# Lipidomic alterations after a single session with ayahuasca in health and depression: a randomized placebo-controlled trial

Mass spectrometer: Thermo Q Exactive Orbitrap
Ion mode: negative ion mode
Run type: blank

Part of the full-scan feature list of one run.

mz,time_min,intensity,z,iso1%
131.035,7.62,9.2e4,-,-
283.192,7.62,8.3e4,-,-
248.080,7.63,1.9e5,-,-
245.103,7.63,1.1e5,-,-
116.080,7.63,1.0e5,-,-
231.943,7.63,9.3e4,-,-
394.981,7.63,8.8e4,-,-
146.960,7.64,1.8e5,-,-
140.973,7.64,1.7e5,-,-
358.951,7.64,9.4e4,-,-
286.951,7.64,8.9e4,-,-
146.919,7.64,8.6e4,-,-
442.867,7.65,1.1e5,-,-
213.016,7.65,9.2e4,-,-
141.011,7.66,3.1e5,-,-
346.879,7.68,3.8e5,-,-
431.228,7.68,9.7e4,-,-
175.097,7.68,9.0e4,-,-
412.874,7.68,8.3e4,-,-
369.301,7.68,8.2e4,-,-
139.077,7.69,9.0e4,-,-
393.905,7.70,1.4e5,-,-
141.025,7.70,1.3e5,-,-
301.011,7.70,1.0e5,-,-
287.045,7.70,8.8e4,-,-
393.171,7.70,8.0e4,-,-
469.885,7.71,1.5e5,-,-
361.187,7.71,9.3e4,-,-
620.299,7.71,8.6e4,-,-
253.144,7.71,8.2e4,-,-
169.017,7.73,1.2e5,-,-
255.961,7.73,9.8e4,-,-
117.019,7.73,8.6e4,-,-
654.809,7.73,8.0e4,-,-
441.018,7.74,9.7e4,-,-
359.208,7.74,8.3e4,-,-
136.863,7.75,1.1e5,-,-
334.993,7.75,1.0e5,-,-
229.108,7.75,7.9e4,-,-
141.012,7.76,3.1e5,-,-
243.953,7.76,2.0e5,-,-
347.878,7.76,9.4e4,-,-
396.146,7.76,9.2e4,-,-
304.964,7.77,1.1e5,-,-
469.312,7.77,1.0e5,-,-
225.149,7.77,8.1e4,-,-
294.888,7.79,2.0e5,-,-
375.894,7.79,1.3e5,-,-
433.955,7.79,9.8e4,-,-
293.946,7.79,8.5e4,-,-
230.935,7.79,8.4e4,-,-
221.182,7.79,7.9e4,-,-
240.945,7.79,7.9e4,-,-
256.919,7.80,1.7e5,-,-
229.045,7.80,1.1e5,-,-
217.014,7.81,2.4e5,-,-
470.260,7.81,1.3e5,-,-
319.034,7.81,9.0e4,-,-
301.166,7.81,8.1e4,-,-
641.388,7.82,2.0e5,1,54
285.207,7.82,1.2e5,-,-
356.977,7.82,1.1e5,-,-
328.959,7.83,3.3e5,-,-
187.134,7.83,1.4e5,-,-
508.813,7.83,9.0e4,-,-
139.077,7.83,8.4e4,-,-
129.019,7.85,1.5e5,-,-
146.972,7.85,1.4e5,-,-
410.163,7.85,1.1e5,-,-
178.096,7.86,1.1e5,-,-
163.040,7.86,1.0e5,-,-
127.076,7.86,9.7e4,-,-
298.247,7.86,9.3e4,-,-
255.124,7.87,9.7e4,-,-
123.056,7.87,8.9e4,-,-
141.061,7.88,1.5e5,-,-
146.972,7.88,1.4e5,-,-
512.838,7.88,1.0e5,-,-
229.145,7.88,1.0e5,-,-
465.574,7.88,9.8e4,-,-
317.197,7.88,9.5e4,-,-
134.895,7.88,8.5e4,-,-
389.182,7.89,1.1e5,-,-
276.943,7.89,1.0e5,-,-
239.095,7.89,1.0e5,-,-
303.145,7.89,9.4e4,-,-
230.028,7.89,9.3e4,-,-
539.325,7.89,8.1e4,-,-
430.835,7.91,1.5e5,-,-
408.869,7.91,1.0e5,-,-
172.106,7.91,9.3e4,-,-
253.145,7.91,9.1e4,-,-
403.270,7.91,9.1e4,-,-
301.011,7.91,8.7e4,-,-
323.221,7.91,8.1e4,-,-
216.004,7.92,1.3e5,-,-
336.894,7.92,1.1e5,-,-
397.332,7.92,1.1e5,-,-
685.600,7.93,1.0e5,-,-
149.061,7.93,9.9e4,-,-
246.994,7.93,9.8e4,-,-
251.148,7.93,8.1e4,-,-
624.236,7.94,2.3e5,-,-
474.854,7.94,1.4e5,-,-
234.929,7.94,1.3e5,-,-
332.884,7.94,1.1e5,-,-
141.011,7.95,3.0e5,-,-
330.956,7.95,1.6e5,-,-
336.910,7.95,1.5e5,-,-
259.119,7.95,1.2e5,-,-
139.023,7.95,9.7e4,-,-
341.196,7.95,9.5e4,-,-
255.949,7.95,7.9e4,-,-
141.092,7.98,1.6e5,-,-
186.114,7.98,1.4e5,-,-
343.176,7.98,9.2e4,-,-
261.134,7.99,7.9e4,-,-
241.181,8.00,1.2e5,-,-
301.129,8.00,1.1e5,-,-
572.805,8.00,1.0e5,-,-
352.949,8.00,9.9e4,-,-
169.017,8.00,8.1e4,-,-
467.286,8.02,2.6e5,-,-
145.087,8.02,9.7e4,-,-
471.262,8.02,9.5e4,-,-
452.073,8.03,1.2e5,-,-
165.041,8.03,1.2e5,-,-
313.238,8.03,1.1e5,-,-
843.595,8.04,3.2e5,-,-
125.097,8.04,1.6e5,-,-
182.989,8.04,1.4e5,-,-
141.025,8.04,1.3e5,-,-
301.078,8.04,1.2e5,-,-
598.219,8.04,1.2e5,-,-
597.256,8.04,1.2e5,-,-
470.260,8.04,1.2e5,-,-
415.198,8.04,1.1e5,-,-
443.244,8.04,1.1e5,-,-
239.129,8.05,1.4e5,-,-
163.040,8.05,8.5e4,-,-
361.224,8.05,8.5e4,-,-
567.224,8.06,3.5e5,-,-
599.216,8.06,1.5e5,-,-
371.171,8.06,1.2e5,-,-
315.181,8.06,1.1e5,-,-
241.145,8.06,1.1e5,-,-
449.099,8.06,1.0e5,-,-
414.887,8.07,2.5e5,-,-
660.553,8.07,2.1e5,-,-
239.096,8.07,1.6e5,-,-
301.166,8.07,1.6e5,-,-
461.240,8.07,1.1e5,-,-
375.894,8.07,1.1e5,-,-
229.144,8.07,9.9e4,-,-
223.027,8.07,8.6e4,-,-
216.992,8.09,2.4e5,-,-
517.302,8.09,1.8e5,-,-
178.095,8.09,1.1e5,-,-
485.213,8.10,1.3e5,-,-
817.580,8.10,1.2e5,-,-
228.045,8.11,3.2e5,-,-
216.918,8.11,1.4e5,-,-
318.036,8.11,1.3e5,-,-
118.041,8.11,1.2e5,-,-
341.270,8.11,9.3e4,-,-
466.042,8.11,9.0e4,-,-
259.155,8.12,1.6e5,-,-
117.919,8.12,1.1e5,-,-
131.061,8.12,1.1e5,-,-
140.986,8.12,1.1e5,-,-
141.011,8.13,3.2e5,-,-
625.236,8.13,1.5e5,-,-
300.263,8.13,1.5e5,-,-
621.207,8.13,1.4e5,-,-
440.250,8.13,1.4e5,-,-
568.226,8.13,1.2e5,-,-
687.572,8.15,2.9e5,-,-
465.254,8.15,2.0e5,-,-
229.108,8.15,1.4e5,-,-
127.076,8.16,1.2e5,-,-
685.600,8.17,1.5e5,-,-
259.119,8.17,1.4e5,-,-
141.011,8.18,3.4e5,-,-
202.029,8.18,2.8e5,-,-
112.002,8.18,1.7e5,-,-
301.078,8.18,1.6e5,-,-
588.307,8.18,1.6e5,-,-
495.442,8.18,1.4e5,-,-
201.077,8.18,1.4e5,-,-
640.265,8.18,1.2e5,-,-
566.270,8.19,2.0e5,-,-
537.488,8.19,1.6e5,-,-
548.314,8.19,1.4e5,-,-
319.034,8.19,1.4e5,-,-
294.889,8.19,1.3e5,-,-
125.043,8.19,1.3e5,-,-
117.072,8.19,1.0e5,-,-
303.145,8.19,9.4e4,-,-
116.921,8.21,3.7e5,-,-
522.239,8.21,3.1e5,-,-
217.013,8.21,2.9e5,-,-
168.030,8.21,1.7e5,-,-
187.134,8.21,1.6e5,-,-
543.322,8.21,1.0e5,-,-
215.129,8.22,1.8e5,-,-
472.286,8.22,1.8e5,-,-
302.999,8.22,1.7e5,-,-
173.045,8.22,1.6e5,-,-
375.166,8.22,1.6e5,-,-
357.156,8.22,1.2e5,-,-
599.216,8.22,1.0e5,-,-
200.174,8.23,2.1e5,-,-
197.963,8.23,1.3e5,-,-
415.198,8.23,1.2e5,-,-
445.267,8.24,2.7e5,-,-
160.974,8.24,2.2e5,-,-
327.180,8.24,2.1e5,-,-
544.232,8.24,2.0e5,-,-
300.081,8.24,1.6e5,-,-
347.171,8.24,1.3e5,-,-
448.292,8.24,1.3e5,-,-
253.217,8.25,3.4e5,-,-
113.061,8.25,1.8e5,-,-
393.170,8.25,1.2e5,-,-
625.287,8.25,1.1e5,-,-
116.699,8.25,9.0e4,-,-
141.011,8.27,3.5e5,-,-
216.992,8.27,3.3e5,-,-
140.972,8.27,1.8e5,-,-
415.233,8.27,1.8e5,-,-
203.991,8.27,1.8e5,-,-
681.578,8.27,1.7e5,-,-
535.472,8.27,1.6e5,-,-
377.003,8.27,1.5e5,-,-
186.114,8.27,1.4e5,-,-
453.394,8.27,1.2e5,-,-
229.045,8.27,9.0e4,-,-
228.205,8.28,2.8e5,-,-
213.015,8.28,2.0e5,-,-
566.270,8.28,2.0e5,-,-
301.165,8.28,1.8e5,-,-
401.218,8.28,1.7e5,-,-
237.993,8.28,1.6e5,-,-
141.092,8.28,1.6e5,-,-
390.296,8.28,1.4e5,-,-
331.176,8.28,1.4e5,-,-
471.262,8.28,1.4e5,-,-
241.181,8.28,1.3e5,-,-
224.993,8.28,1.1e5,-,-
360.977,8.29,2.1e5,-,-
466.265,8.29,1.9e5,-,-
437.025,8.29,1.6e5,-,-
663.529,8.29,1.1e5,-,-
465.572,8.30,3.7e5,1,34
351.221,8.30,2.3e5,-,-
234.158,8.30,2.2e5,-,-
257.140,8.30,1.8e5,-,-
229.144,8.30,1.2e5,-,-
345.156,8.31,1.6e5,-,-
336.910,8.31,1.3e5,-,-
162.020,8.31,1.3e5,-,-
465.046,8.33,3.3e5,-,-
157.051,8.33,1.8e5,-,-
366.270,8.33,1.5e5,-,-
245.103,8.33,1.5e5,-,-
543.303,8.33,1.4e5,-,-
213.113,8.33,1.2e5,-,-
548.258,8.34,4.1e5,-,-
267.233,8.34,3.1e5,-,-
298.156,8.34,2.2e5,-,-
778.587,8.34,1.9e5,-,-
408.287,8.34,1.9e5,-,-
495.346,8.34,1.9e5,-,-
537.488,8.34,1.8e5,-,-
387.276,8.34,1.8e5,-,-
113.926,8.34,1.7e5,-,-
227.165,8.34,1.6e5,-,-
375.894,8.34,1.4e5,-,-
330.893,8.34,1.3e5,-,-
397.332,8.34,1.3e5,-,-
565.268,8.35,4.7e5,-,-
532.287,8.35,2.8e5,-,-
465.253,8.35,2.4e5,-,-
688.364,8.35,2.3e5,-,-
329.161,8.35,2.1e5,-,-
793.568,8.35,2.0e5,-,-
180.067,8.35,2.0e5,-,-
257.103,8.35,1.9e5,-,-
300.263,8.35,1.7e5,-,-
363.202,8.35,1.6e5,-,-
517.301,8.35,1.4e5,-,-
509.334,8.35,1.3e5,-,-
485.307,8.35,1.2e5,-,-
125.097,8.36,1.9e5,-,-
387.330,8.36,1.6e5,-,-
245.997,8.36,1.6e5,-,-
569.223,8.36,1.5e5,-,-
298.247,8.36,1.3e5,-,-
445.267,8.37,2.2e5,-,-
168.020,8.37,2.2e5,-,-
239.129,8.37,1.8e5,-,-
285.207,8.37,1.6e5,-,-
130.992,8.37,1.3e5,-,-
157.006,8.37,1.2e5,-,-
299.150,8.38,2.1e5,-,-
453.394,8.38,1.8e5,-,-
216.992,8.40,3.5e5,-,-
280.236,8.40,2.1e5,-,-
159.979,8.40,2.1e5,-,-
200.174,8.40,1.7e5,-,-
197.963,8.40,1.6e5,-,-
285.026,8.40,1.5e5,-,-
131.071,8.40,1.2e5,-,-
466.275,8.41,4.2e5,-,-
300.081,8.41,2.0e5,-,-
343.176,8.41,1.5e5,-,-
442.980,8.41,1.4e5,-,-
390.914,8.41,1.2e5,-,-
311.296,8.42,4.6e5,-,-
465.038,8.42,4.6e5,1,38
597.218,8.42,2.7e5,-,-
816.576,8.42,2.6e5,-,-
140.972,8.42,2.3e5,-,-
625.287,8.42,2.1e5,-,-
357.192,8.42,1.8e5,-,-
375.203,8.42,1.8e5,-,-
597.256,8.42,1.6e5,-,-
311.901,8.43,2.5e5,-,-
463.293,8.43,2.5e5,-,-
624.236,8.43,2.1e5,-,-
257.140,8.43,1.9e5,-,-
141.025,8.43,1.7e5,-,-
215.129,8.43,1.7e5,-,-
365.032,8.43,1.4e5,-,-
229.108,8.43,1.4e5,-,-
287.045,8.43,1.4e5,-,-
196.994,8.43,1.3e5,-,-
141.062,8.45,1.9e5,-,-
327.254,8.45,1.7e5,-,-
565.379,8.45,1.5e5,-,-
126.905,8.46,2.5e5,-,-
438.278,8.46,1.8e5,-,-
203.029,8.46,1.8e5,-,-
776.616,8.46,1.8e5,-,-
112.982,8.46,1.7e5,-,-
126.987,8.46,1.6e5,-,-
300.263,8.46,1.4e5,-,-
116.080,8.46,1.3e5,-,-
648.514,8.46,1.2e5,-,-
217.014,8.47,3.6e5,-,-
509.357,8.47,3.5e5,-,-
465.048,8.47,3.0e5,-,-
331.140,8.47,2.2e5,-,-
517.280,8.47,2.1e5,-,-
202.997,8.47,1.9e5,-,-
168.020,8.47,1.5e5,-,-
289.129,8.47,1.5e5,-,-
563.235,8.48,3.0e5,-,-
234.976,8.48,1.7e5,-,-
330.893,8.48,1.7e5,-,-
264.946,8.48,1.6e5,-,-
396.983,8.48,1.5e5,-,-
227.129,8.48,1.4e5,-,-
221.999,8.48,1.3e5,-,-
158.989,8.48,1.3e5,-,-
465.573,8.49,4.3e5,-,-
257.240,8.49,2.3e5,-,-
118.970,8.49,2.2e5,-,-
173.045,8.49,1.9e5,-,-
137.027,8.51,4.7e5,-,-
387.203,8.51,1.9e5,-,-
328.959,8.51,1.4e5,-,-
182.989,8.51,1.3e5,-,-
139.007,8.52,3.2e5,-,-
217.108,8.52,2.3e5,-,-
274.962,8.52,1.7e5,-,-
157.051,8.52,1.7e5,-,-
291.007,8.52,1.4e5,-,-
391.316,8.53,4.3e5,-,-
132.923,8.53,2.6e5,-,-
271.228,8.53,2.5e5,-,-
563.281,8.53,2.4e5,-,-
401.219,8.53,2.0e5,-,-
357.192,8.53,1.9e5,-,-
376.296,8.53,1.6e5,-,-
259.155,8.53,1.6e5,-,-
461.240,8.53,1.6e5,-,-
125.097,8.53,1.6e5,-,-
280.236,8.53,1.5e5,-,-
283.155,8.53,1.1e5,-,-
242.176,8.54,3.2e5,-,-
675.541,8.54,1.7e5,-,-
387.275,8.54,1.7e5,-,-
377.004,8.54,1.6e5,-,-
285.135,8.54,1.4e5,-,-
487.210,8.55,2.2e5,-,-
394.981,8.55,1.9e5,-,-
323.221,8.55,1.5e5,-,-
299.187,8.55,1.4e5,-,-
463.328,8.56,2.8e5,-,-
